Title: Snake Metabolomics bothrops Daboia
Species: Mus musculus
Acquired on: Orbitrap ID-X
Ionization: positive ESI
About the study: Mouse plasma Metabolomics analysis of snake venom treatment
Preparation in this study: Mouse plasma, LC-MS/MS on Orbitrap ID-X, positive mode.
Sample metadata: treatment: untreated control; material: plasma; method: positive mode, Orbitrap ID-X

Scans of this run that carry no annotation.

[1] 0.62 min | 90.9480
Peak m/z	Intensity
55.935	14
57.935	7
65.039	7
72.937	100
90.948	94

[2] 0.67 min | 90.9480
Peak m/z	Intensity
51.952	5
55.935	14
72.937	100
90.948	93

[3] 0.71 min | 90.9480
Peak m/z	Intensity
55.935	13
57.935	6
59.930	4
72.937	100
90.948	75

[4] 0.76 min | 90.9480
Peak m/z	Intensity
55.935	16
70.982	4
72.937	100
72.972	4
90.948	90

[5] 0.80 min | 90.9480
Peak m/z	Intensity
55.935	13
72.937	100
76.875	4
90.948	88

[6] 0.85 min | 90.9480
Peak m/z	Intensity
55.935	20
65.039	5
72.937	100
90.948	88

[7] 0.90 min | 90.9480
Peak m/z	Intensity
55.935	14
65.039	5
72.937	100
90.948	78

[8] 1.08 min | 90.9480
Peak m/z	Intensity
55.935	15
65.039	5
72.937	100
90.948	84

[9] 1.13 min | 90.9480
Peak m/z	Intensity
55.935	16
72.937	99
90.948	100

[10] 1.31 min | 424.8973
Peak m/z	Intensity
90.977	100
220.935	65
288.922	45

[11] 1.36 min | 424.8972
Peak m/z	Intensity
90.977	100
220.935	60
288.922	39

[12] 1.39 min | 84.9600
Peak m/z	Intensity
56.965	100
84.960	39

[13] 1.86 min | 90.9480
Peak m/z	Intensity
55.935	15
72.937	100
83.036	5
90.948	71

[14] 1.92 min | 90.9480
Peak m/z	Intensity
51.032	5
55.935	14
72.937	100
90.948	78

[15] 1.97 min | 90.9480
Peak m/z	Intensity
55.935	11
57.935	5
65.039	5
72.937	100
90.948	76

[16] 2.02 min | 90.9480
Peak m/z	Intensity
52.079	5
55.935	18
65.039	6
72.937	100
90.948	85

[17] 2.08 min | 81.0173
Peak m/z	Intensity
63.007	15
64.014	6
64.986	4
65.994	100
81.017	54

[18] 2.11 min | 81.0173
Peak m/z	Intensity
63.007	15
64.014	6
64.986	4
65.994	100
81.017	53

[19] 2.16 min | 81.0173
Peak m/z	Intensity
63.007	15
64.014	6
64.986	4
65.994	100
81.017	52

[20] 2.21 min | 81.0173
Peak m/z	Intensity
63.007	15
64.014	6
64.986	5
65.994	100
81.017	52

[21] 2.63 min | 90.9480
Peak m/z	Intensity
55.935	10
72.937	100
90.948	73

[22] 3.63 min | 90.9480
Peak m/z	Intensity
55.935	17
65.039	10
72.937	100
90.948	73

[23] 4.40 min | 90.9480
Peak m/z	Intensity
55.935	13
57.935	8
72.937	100
90.948	74

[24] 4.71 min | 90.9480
Peak m/z	Intensity
55.935	17
58.943	6
72.937	100
90.948	74

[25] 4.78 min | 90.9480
Peak m/z	Intensity
55.935	15
58.943	6
72.937	100
90.948	89

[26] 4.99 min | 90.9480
Peak m/z	Intensity
55.935	16
57.935	14
72.937	100
79.084	5
90.948	70

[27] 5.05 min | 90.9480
Peak m/z	Intensity
55.935	12
72.937	100
75.084	5
90.948	71

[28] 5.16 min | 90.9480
Peak m/z	Intensity
55.935	12
57.935	11
65.039	5
72.937	100
90.948	75

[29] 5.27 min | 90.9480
Peak m/z	Intensity
52.941	6
55.935	14
72.937	100
90.948	75

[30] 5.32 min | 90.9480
Peak m/z	Intensity
53.995	6
55.935	14
57.935	7
72.937	100
90.948	71

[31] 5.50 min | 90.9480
Peak m/z	Intensity
55.935	10
58.943	7
72.937	100
90.948	81

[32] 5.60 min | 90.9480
Peak m/z	Intensity
55.935	15
57.935	10
60.972	7
72.937	96
90.948	100

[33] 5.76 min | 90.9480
Peak m/z	Intensity
55.935	13
57.935	9
72.937	100
75.876	6
90.948	72

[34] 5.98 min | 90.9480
Peak m/z	Intensity
55.935	16
57.009	4
58.943	7
72.937	100
90.948	71

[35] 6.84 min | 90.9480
Peak m/z	Intensity
53.979	6
55.935	11
57.935	11
72.937	100
90.948	92

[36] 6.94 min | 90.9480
Peak m/z	Intensity
53.013	5
55.935	18
57.935	11
72.937	100
90.948	90

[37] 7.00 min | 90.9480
Peak m/z	Intensity
55.935	17
57.935	10
72.937	100
90.948	88

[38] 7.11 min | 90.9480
Peak m/z	Intensity
55.935	12
61.292	6
72.937	100
83.150	5
87.650	6
88.518	6
90.948	83

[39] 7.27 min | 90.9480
Peak m/z	Intensity
55.935	12
57.935	7
72.937	100
77.065	5
90.948	67

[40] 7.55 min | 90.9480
Peak m/z	Intensity
55.935	15
72.937	100
90.948	75

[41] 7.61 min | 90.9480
Peak m/z	Intensity
55.935	22
57.935	7
72.937	100
90.948	68

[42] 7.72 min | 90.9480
Peak m/z	Intensity
55.935	16
58.943	7
72.937	100
90.948	82

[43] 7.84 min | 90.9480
Peak m/z	Intensity
55.935	18
57.935	9
72.937	100
73.069	5
90.948	87

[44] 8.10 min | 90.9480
Peak m/z	Intensity
55.935	14
57.935	10
72.937	100
90.948	73

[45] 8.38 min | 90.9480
Peak m/z	Intensity
55.935	10
57.935	9
72.937	100
90.948	60

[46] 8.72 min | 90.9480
Peak m/z	Intensity
55.935	11
57.935	10
72.937	100
82.996	6
90.948	68

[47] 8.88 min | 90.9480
Peak m/z	Intensity
55.935	11
57.935	14
59.931	6
72.937	100
90.948	75

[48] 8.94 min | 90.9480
Peak m/z	Intensity
55.935	16
57.935	6
58.943	6
72.937	100
90.948	76

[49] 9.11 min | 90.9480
Peak m/z	Intensity
55.935	12
57.935	11
58.943	7
72.937	100
90.948	79

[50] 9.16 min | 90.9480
Peak m/z	Intensity
55.935	17
57.935	7
72.937	100
90.948	81

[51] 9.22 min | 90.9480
Peak m/z	Intensity
54.076	5
55.935	18
58.943	5
72.937	100
90.948	78

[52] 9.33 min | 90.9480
Peak m/z	Intensity
55.935	9
57.935	12
72.937	100
78.018	4
90.948	70

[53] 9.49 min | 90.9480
Peak m/z	Intensity
55.935	11
57.935	13
72.937	100
82.928	6
90.948	73

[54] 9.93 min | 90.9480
Peak m/z	Intensity
55.935	11
57.935	6
72.937	100
90.948	83

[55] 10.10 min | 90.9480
Peak m/z	Intensity
55.935	13
57.935	7
58.943	7
72.937	100
90.948	68

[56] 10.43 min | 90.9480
Peak m/z	Intensity
55.935	10
57.935	7
72.937	100
85.923	6
90.948	65

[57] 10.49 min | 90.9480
Peak m/z	Intensity
55.934	10
72.937	100
89.050	5
90.948	80

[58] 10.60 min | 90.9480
Peak m/z	Intensity
55.935	16
57.935	16
72.937	100
82.097	6
90.948	59

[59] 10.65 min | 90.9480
Peak m/z	Intensity
55.935	12
57.935	11
58.943	7
72.937	100
90.948	71

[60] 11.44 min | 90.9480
Peak m/z	Intensity
53.072	5
55.935	13
72.937	100
90.948	77

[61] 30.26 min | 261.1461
Peak m/z	Intensity
145.178	100

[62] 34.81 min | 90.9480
Peak m/z	Intensity
55.935	12
72.937	100
90.948	75

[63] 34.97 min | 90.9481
Peak m/z	Intensity
55.935	11
57.935	5
72.937	100
90.948	69

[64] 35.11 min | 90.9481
Peak m/z	Intensity
55.935	17
72.937	100
90.948	88

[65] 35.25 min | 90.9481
Peak m/z	Intensity
55.935	14
72.937	100
90.948	65

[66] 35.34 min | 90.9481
Peak m/z	Intensity
55.935	12
58.943	4
72.937	100
90.948	80

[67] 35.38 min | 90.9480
Peak m/z	Intensity
55.935	13
72.937	100
90.948	76

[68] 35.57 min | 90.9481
Peak m/z	Intensity
55.935	18
57.935	5
58.943	4
72.937	100
90.948	68

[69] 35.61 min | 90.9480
Peak m/z	Intensity
55.935	17
72.938	98
90.948	100

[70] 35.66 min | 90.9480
Peak m/z	Intensity
55.935	19
57.935	8
72.937	100
90.948	80

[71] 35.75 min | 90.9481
Peak m/z	Intensity
55.935	13
57.935	4
72.937	100
90.948	72

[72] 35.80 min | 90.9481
Peak m/z	Intensity
55.935	19
72.937	100
90.948	84

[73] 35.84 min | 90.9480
Peak m/z	Intensity
55.935	11
57.935	5
72.937	100
90.948	77

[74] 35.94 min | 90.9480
Peak m/z	Intensity
55.935	15
72.937	100
90.948	83
